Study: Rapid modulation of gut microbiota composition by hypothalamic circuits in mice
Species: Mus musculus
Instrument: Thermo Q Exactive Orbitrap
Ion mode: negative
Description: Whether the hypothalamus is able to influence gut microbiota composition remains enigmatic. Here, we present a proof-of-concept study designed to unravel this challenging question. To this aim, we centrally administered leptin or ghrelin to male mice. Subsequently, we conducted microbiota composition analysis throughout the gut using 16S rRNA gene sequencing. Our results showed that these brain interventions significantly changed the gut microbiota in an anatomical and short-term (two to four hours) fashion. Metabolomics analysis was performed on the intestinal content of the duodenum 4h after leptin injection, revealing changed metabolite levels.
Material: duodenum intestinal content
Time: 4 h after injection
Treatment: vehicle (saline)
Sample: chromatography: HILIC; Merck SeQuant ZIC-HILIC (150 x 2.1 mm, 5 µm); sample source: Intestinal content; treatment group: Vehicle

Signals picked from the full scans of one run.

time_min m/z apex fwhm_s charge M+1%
26.72 187.8534 9.4e4 157 - -
26.72 232.9320 8.5e4 199 - -
26.72 153.9011 5.5e4 42 - -
26.72 98.0255 3.7e4 22 - -
26.72 156.0676 3.4e4 13 - -
26.72 162.8332 3.2e4 16 - -
26.72 238.8584 2.9e4 22 - -
26.78 86.0001 4.1e5 115 - -
26.78 62.9853 6.7e4 71 - -
26.78 320.8419 6.5e4 135 - -
26.78 316.9104 5.3e4 141 - -
26.83 91.0276 3.6e5 64 - -
26.83 90.9804 3.0e5 19 - -
26.83 226.0652 4.8e4 67 - -
26.83 245.9026 4.0e4 42 - -
26.83 180.0672 3.1e4 51 - -
26.83 124.0165 2.8e4 26 - -
26.88 182.9987 1.9e5 16 - -
26.88 187.8709 1.1e5 103 - -
26.88 336.8162 4.2e4 22 - -
26.94 182.9819 2.5e5 48 - -
26.94 265.8507 1.2e5 61 - -
26.94 179.0572 9.5e4 58 - -
26.94 146.9732 8.2e4 357 - -
26.94 187.9351 7.4e4 106 - -
26.94 248.8871 7.1e4 167 - -
26.94 115.0414 5.4e4 144 - -
26.94 132.0679 4.9e4 183 - -
26.94 172.0988 4.5e4 42 - -
26.94 192.0675 4.4e4 148 - -
26.94 188.8586 4.1e4 151 - -
26.94 181.0726 4.1e4 87 - -
26.94 261.8129 3.8e4 32 - -
26.94 160.0626 3.5e4 22 - -
26.94 115.0162 3.3e4 32 - -
26.94 311.2223 3.2e4 22 - -
26.99 68.9957 6.1e5 16 - -
26.99 90.9815 3.6e5 48 - -
26.99 116.9299 2.1e5 167 - -
26.99 182.9979 1.9e5 67 - -
26.99 213.8840 1.6e5 206 - -
26.99 315.8335 1.5e5 103 - -
26.99 142.9829 7.9e4 154 - -
26.99 267.8475 6.8e4 74 - -
26.99 143.0362 4.8e4 35 - -
26.99 243.0626 3.2e4 32 - -
27.04 188.8623 4.1e5 250 - -
27.04 172.9588 1.2e5 128 - -
27.04 159.9731 1.2e5 106 - -
27.04 170.8851 9.1e4 64 - -
27.04 192.8563 6.0e4 193 - -
27.04 148.9812 4.1e4 61 - -
27.04 177.0414 3.7e4 35 - -
27.04 297.1133 3.6e4 35 - -
27.04 73.9707 3.0e4 84 - -
27.10 141.8691 5.0e5 279 - -
27.10 235.9539 4.8e5 173 - -
27.10 143.8662 3.0e5 276 - -
27.10 90.9802 2.3e5 19 - -
27.10 172.8688 1.4e5 228 - -
27.10 146.9841 9.8e4 61 - -
27.10 182.8975 7.1e4 167 - -
27.10 181.9481 7.1e4 109 - -
27.10 195.9065 6.4e4 39 - -
27.10 130.9935 4.4e4 45 - -
27.10 286.9119 3.7e4 22 - -
27.15 347.8610 1.1e5 74 - -
27.15 188.9338 5.3e4 215 - -
27.15 229.9376 5.2e4 147 - -
27.15 265.8771 5.0e4 80 - -
27.15 160.8802 3.8e4 58 - -
27.15 142.9973 3.6e4 29 - -
27.20 68.9958 6.9e5 13 - -
27.20 316.9212 2.8e5 202 - -
27.20 159.0786 6.6e4 71 - -
27.20 299.9189 4.4e4 32 - -
27.20 149.9988 4.1e4 39 - -
27.26 170.8718 1.9e5 305 - -
27.26 157.9773 1.7e5 228 - -
27.26 317.8305 1.6e5 61 - -
27.26 228.9825 1.2e5 22 - -
27.26 401.8988 1.0e5 138 - -
27.26 209.9348 4.1e4 83 - -
27.26 235.9265 3.8e4 26 - -
27.31 187.9425 7.6e4 87 - -
27.31 432.8385 3.9e4 71 - -
27.31 136.8958 3.0e4 32 - -
27.37 126.8823 9.6e4 279 - -
27.37 132.9556 9.4e4 209 - -
27.37 136.0357 5.1e4 51 - -
27.37 312.9288 3.9e4 61 - -
27.37 118.0173 3.3e4 16 - -
27.42 186.8648 1.5e5 170 - -
27.42 374.8800 1.0e5 128 - -
27.42 186.8927 4.1e4 32 - -
27.42 140.0114 3.3e4 48 - -
27.42 127.8712 3.3e4 32 - -
27.42 118.0241 3.3e4 35 - -
27.42 187.0730 2.5e4 26 - -
27.47 218.8768 2.4e5 183 - -
27.47 262.8829 1.6e5 135 - -
27.47 221.8428 1.2e5 42 - -
27.47 305.8760 1.0e5 170 - -
27.47 155.8754 7.6e4 141 - -
27.47 349.8579 7.5e4 83 - -
27.47 115.0161 6.5e4 26 - -
27.47 117.9299 5.9e4 96 - -
27.47 154.9294 4.9e4 80 - -
27.47 307.8731 4.7e4 125 - -
27.47 204.9326 4.6e4 39 - -
27.47 173.0575 4.2e4 280 - -
27.47 194.9066 3.4e4 35 - -
27.53 86.0001 6.1e5 45 - -
27.53 163.8407 1.8e5 241 - -
27.53 322.8389 6.8e4 144 - -
27.53 220.9272 4.6e4 196 - -
27.53 407.8166 3.1e4 39 - -
27.53 238.8584 2.7e4 16 - -
27.53 211.9316 2.4e4 26 - -
27.58 210.9321 1.4e5 147 - -
27.58 220.8735 9.4e4 71 - -
27.58 291.8990 8.2e4 122 - -
27.58 236.9536 6.3e4 154 - -
27.58 224.8276 4.7e4 192 - -
27.58 100.9344 4.4e4 45 - -
27.58 152.9971 3.9e4 93 - -
27.58 163.9300 3.8e4 32 - -
27.58 313.9307 3.8e4 61 - -
27.58 147.9714 3.7e4 80 - -
27.63 182.9976 2.3e5 42 - -
27.63 264.8801 8.1e4 144 - -
27.63 376.8770 4.2e4 71 - -
27.63 236.0052 3.9e4 55 - -
27.63 292.8963 2.7e4 26 - -
27.69 91.0278 3.2e5 42 - -
27.69 90.9804 2.4e5 32 - -
27.69 203.9373 8.0e4 103 - -
27.69 145.9509 7.8e4 250 - -
27.69 363.8348 6.0e4 112 - -
27.69 146.9745 5.8e4 26 - -
27.69 365.8320 4.4e4 54 - -
27.74 68.9958 8.1e5 42 - -
27.74 91.9908 7.9e4 87 - -
27.74 94.0121 5.9e4 93 - -
27.74 125.8741 5.2e4 196 - -
27.74 246.9272 4.3e4 180 - -
27.74 165.0567 3.6e4 26 - -
27.74 207.8374 3.1e4 19 - -
27.79 332.8952 1.2e5 176 - -
27.79 450.2859 3.6e4 71 - -
27.85 417.8729 5.9e4 115 - -
27.85 148.9812 3.8e4 26 - -
27.85 181.0378 3.1e4 42 - -
27.85 306.0764 3.0e4 22 - -
27.90 231.9438 7.6e5 202 - -
27.90 208.9351 2.8e5 208 - -
27.90 180.9006 2.0e5 282 - -
27.90 112.9911 6.4e4 22 - -
27.90 325.2386 5.0e4 125 - -
27.90 336.8159 4.2e4 109 - -
27.90 319.8274 3.4e4 35 - -
27.90 185.0938 3.0e4 48 - -
27.90 177.9138 2.7e4 83 - -
27.90 146.0372 2.7e4 22 - -
27.95 248.9219 5.8e5 196 - -
27.95 289.9020 2.4e5 183 - -
27.95 219.8459 1.2e5 96 - -
27.95 183.0052 9.5e4 38 - -
27.95 327.2331 5.4e4 224 - -
27.95 401.2912 4.1e4 209 - -
27.95 338.8134 4.0e4 51 - -
27.95 400.2789 3.8e4 84 - -
27.95 262.9372 3.8e4 90 - -
27.95 170.0549 3.8e4 38 - -
27.95 255.0096 3.3e4 74 - -
27.95 282.8410 3.1e4 93 - -
28.01 258.8188 7.8e4 125 - -
28.01 193.8549 6.1e4 154 - -
28.01 202.9298 4.8e4 61 - -
28.01 160.0414 4.4e4 38 - -
28.01 144.0466 3.1e4 35 - -
28.01 451.2706 3.0e4 26 - -
28.01 129.9375 3.0e4 51 - -
28.01 120.9026 2.7e4 29 - -
28.01 486.8761 2.5e4 26 - -
28.06 68.9959 7.8e5 16 - -
28.06 158.8478 4.5e5 308 - -
28.06 182.9816 3.3e5 151 - -
28.06 91.0282 2.8e5 26 - -
28.06 295.2280 5.6e4 58 - -
28.06 132.0314 5.4e4 128 - -
28.06 182.9243 4.6e4 55 - -
28.06 295.8200 4.5e4 122 - -
28.06 154.0158 3.5e4 38 - -
28.06 247.9885 2.9e4 67 - -
28.11 128.8793 7.5e4 54 - -
28.11 125.0257 3.9e4 48 - -
28.11 130.9937 3.7e4 32 - -
28.11 281.2484 3.5e4 38 - -
28.11 110.0010 3.0e4 22 - -
